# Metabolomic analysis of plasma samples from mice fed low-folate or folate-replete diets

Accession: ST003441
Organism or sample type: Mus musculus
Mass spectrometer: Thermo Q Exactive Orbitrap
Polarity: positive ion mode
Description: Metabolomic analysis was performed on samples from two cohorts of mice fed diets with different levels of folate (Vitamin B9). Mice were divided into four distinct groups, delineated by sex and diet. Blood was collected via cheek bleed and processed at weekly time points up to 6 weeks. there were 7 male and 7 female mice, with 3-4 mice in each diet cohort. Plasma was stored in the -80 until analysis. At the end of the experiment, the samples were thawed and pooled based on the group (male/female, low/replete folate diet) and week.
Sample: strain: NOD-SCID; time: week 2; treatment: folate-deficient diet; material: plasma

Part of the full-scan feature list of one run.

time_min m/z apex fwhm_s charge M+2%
17.92 837.720 2.8e5 14 - -
17.92 213.036 2.7e5 24 - -
17.92 908.746 2.5e5 8 - -
17.92 815.746 2.4e5 14 - -
17.92 542.321 2.3e5 13 - -
17.92 655.330 2.3e5 17 - -
17.92 235.128 2.0e5 25 - -
17.92 540.349 1.8e5 12 - -
17.92 317.997 1.8e5 25 - -
17.92 362.022 1.7e5 30 - -
17.92 111.055 1.7e5 180 - -
17.92 551.339 1.7e5 9 - -
17.92 890.705 1.6e5 14 - -
17.92 357.908 1.5e5 9 - -
17.92 74.060 1.4e5 125 - -
17.92 520.340 1.3e5 15 - -
17.92 77.643 8.8e4 7 - -
17.94 711.754 9.5e5 14 - -
17.94 550.838 9.3e5 15 - -
17.94 928.756 8.8e5 14 - -
17.94 583.810 6.7e5 15 - -
17.94 968.774 6.4e5 15 - -
17.94 559.855 6.1e5 9 - -
17.94 729.791 6.0e5 13 - -
17.94 833.783 5.8e5 13 - -
17.94 886.765 5.0e5 7 - -
17.94 780.800 5.0e5 15 - -
17.94 528.855 4.8e5 14 - -
17.94 917.765 4.7e5 14 - -
17.94 855.763 4.2e5 14 - -
17.94 822.740 3.6e5 14 - -
17.94 932.702 3.6e5 16 - -
17.94 897.755 3.4e5 20 - -
17.94 835.756 3.3e5 10 - -
17.94 447.347 3.2e5 12 - -
17.94 824.764 3.1e5 13 - -
17.94 751.772 3.0e5 16 - -
17.94 593.331 2.7e5 12 2 -
17.94 866.725 2.7e5 15 - -
17.94 606.294 2.6e5 17 - -
17.94 292.921 2.4e5 16 - -
17.94 500.329 2.3e5 9 - -
17.94 504.849 2.3e5 9 - -
17.94 708.312 2.0e5 10 - -
17.94 613.338 1.7e5 8 - -
17.94 753.744 1.7e5 10 - -
17.94 73.195 1.4e5 15 - -
17.94 292.908 1.3e5 36 - -
17.94 70.754 1.3e5 10 - -
17.94 72.758 1.2e5 15 - -
17.96 625.786 1.0e6 13 - -
17.96 749.800 7.6e5 12 - -
17.96 826.738 7.5e5 15 - -
17.96 687.800 6.4e5 15 - -
17.96 870.700 5.7e5 14 - -
17.96 813.773 5.0e5 12 - -
17.96 769.809 4.4e5 13 - -
17.96 848.717 3.7e5 14 - -
17.96 866.756 3.6e5 15 - -
17.96 778.827 3.0e5 13 - -
17.96 976.664 2.7e5 23 - -
17.96 531.330 2.5e5 9 - -
17.96 937.775 2.4e5 8 - -
17.96 582.339 2.3e5 14 2 -
17.96 73.196 2.2e5 10 - -
17.96 604.321 2.0e5 7 - -
17.96 750.301 1.9e5 15 - -
17.96 758.819 1.8e5 14 - -
17.96 509.348 1.6e5 15 - -
17.96 75.200 1.3e5 14 - -
17.98 742.755 9.2e5 14 - -
17.98 665.819 9.1e5 14 - -
17.98 526.883 9.0e5 16 - -
17.98 696.819 7.6e5 13 - -
17.98 800.810 7.4e5 15 - -
17.98 643.837 6.6e5 14 - -
17.98 875.774 6.0e5 9 - -
17.98 667.792 5.9e5 9 - -
17.98 234.908 5.8e5 18 - -
17.98 601.847 5.7e5 13 - -
17.98 128.963 5.0e5 17 - -
17.98 802.782 4.7e5 15 - -
17.98 128.936 4.1e5 9 - -
17.98 689.772 3.9e5 10 - -
17.98 128.968 3.7e5 8 - -
17.98 959.755 3.4e5 20 - -
17.98 948.763 3.4e5 9 - -
17.98 762.762 3.0e5 18 - -
17.98 297.921 2.4e5 9 - -
17.98 465.886 2.3e5 12 - -
17.98 102.974 2.0e5 14 - -
17.98 358.918 2.0e5 17 - -
17.98 316.920 2.0e5 14 - -
17.98 739.312 2.0e5 12 - -
17.98 562.329 1.7e5 10 - -
17.98 341.048 9.8e4 13 - -
18.00 612.836 9.3e5 15 - -
18.00 234.930 7.0e5 18 - -
18.00 784.733 5.6e5 12 - -
18.00 864.782 4.7e5 13 - -
18.00 526.831 4.3e5 12 - -
18.00 771.782 4.3e5 10 - -
18.00 740.782 4.3e5 13 - -
18.00 509.850 3.7e5 13 1 -
18.00 811.801 3.6e5 16 - -
18.00 248.931 3.4e5 17 - -
18.00 84.963 3.3e5 9 - -
18.00 939.748 3.3e5 15 - -
18.00 853.790 3.2e5 15 - -
18.00 553.313 2.7e5 16 - -
18.00 168.953 2.5e5 12 - -
18.00 317.916 2.3e5 12 - -
18.00 274.791 2.2e5 9 - -
18.00 941.717 2.0e5 20 - -
18.00 660.777 2.0e5 17 - -
18.00 659.275 1.7e5 13 - -
18.00 773.753 1.6e5 12 - -
18.00 590.856 1.6e5 10 - -
18.00 360.896 1.3e5 12 - -
18.02 603.819 8.0e5 15 - -
18.02 594.802 7.9e5 15 - -
18.02 477.846 7.1e5 14 - -
18.02 731.751 5.6e5 17 - -
18.02 464.857 4.8e5 15 - -
18.02 593.806 3.8e5 14 - -
18.02 674.836 2.5e5 16 - -
18.02 340.864 2.3e5 8 - -
18.02 131.107 2.1e5 510 - -
18.02 647.781 2.1e5 9 - -
18.02 697.319 1.7e5 12 - -
18.04 252.025 7.0e5 29 - -
18.04 572.805 6.4e5 6 - -
18.04 169.980 3.4e5 16 - -
18.04 128.942 3.3e5 22 - -
18.04 413.265 2.2e5 29 - -
18.04 234.902 1.9e5 9 - -
18.04 320.904 1.8e5 16 - -
18.06 179.065 6.9e5 23 - -
18.06 128.961 6.7e5 18 - -
18.08 173.154 1.8e5 120 - -
18.08 919.741 1.5e5 10 - -
18.08 172.153 1.0e5 116 - -
18.12 128.915 8.9e5 8 - -
18.12 256.059 3.3e5 17 - -
18.12 100.076 1.6e5 117 - -
18.12 163.133 1.0e5 81 - -
18.14 165.113 1.4e5 106 - -
18.14 406.202 9.6e4 8 - -
18.14 130.159 9.5e4 19 - -
18.15 199.181 1.2e5 118 - -
18.15 250.178 9.4e4 14 - -
18.15 208.155 8.7e4 111 - -
18.17 84.911 1.4e5 8 - -
18.17 290.269 1.3e5 117 - -
18.21 408.890 1.1e5 13 - -
18.21 212.084 1.0e5 7 - -
18.21 219.195 8.4e4 23 - -
18.21 102.091 7.8e4 24 - -
18.21 268.893 7.8e4 7 - -
18.23 536.837 2.1e5 14 - -
18.25 324.908 7.8e5 12 - -
18.25 228.007 4.8e5 16 - -
18.25 364.900 4.5e5 13 - -
18.25 218.944 1.3e5 9 - -
18.25 257.935 1.3e5 13 - -
18.25 748.763 8.3e4 6 - -
18.27 192.965 3.7e5 13 - -
18.27 430.872 3.5e5 13 - -
18.27 152.972 2.5e5 14 - -
18.27 470.865 2.4e5 13 - -
18.27 182.949 1.4e5 14 - -
18.27 642.800 1.2e5 13 - -
18.27 334.873 1.1e5 11 - -
18.27 576.829 1.1e5 9 - -
18.27 123.964 1.0e5 113 - -
18.27 145.986 8.5e4 106 - -
18.27 620.818 7.5e4 6 - -
18.29 118.086 9.7e5 12 - -
18.29 89.060 9.6e5 137 - -
18.29 73.065 8.8e5 49 - -
18.29 674.746 1.2e5 12 - -
18.29 111.979 1.0e5 16 - -
18.29 348.927 1.0e5 8 - -
18.29 418.856 9.2e4 10 - -
18.29 440.838 7.9e4 8 - -
18.31 396.848 4.8e5 11 - -
18.31 462.820 3.1e5 11 - -
18.31 568.784 2.0e5 11 - -
18.31 502.813 1.9e5 11 - -
18.31 242.963 1.8e5 8 - -
18.31 252.890 1.1e5 10 - -
18.31 308.934 9.8e4 7 - -
18.31 608.776 9.5e4 12 - -
18.31 524.820 7.7e4 8 - -
18.31 414.898 7.6e4 7 - -
18.33 356.856 5.9e5 16 - -
18.33 184.920 5.5e5 17 - -
18.33 268.902 9.9e4 12 - -
18.33 144.921 9.5e4 13 - -
18.37 412.822 3.0e5 12 - -
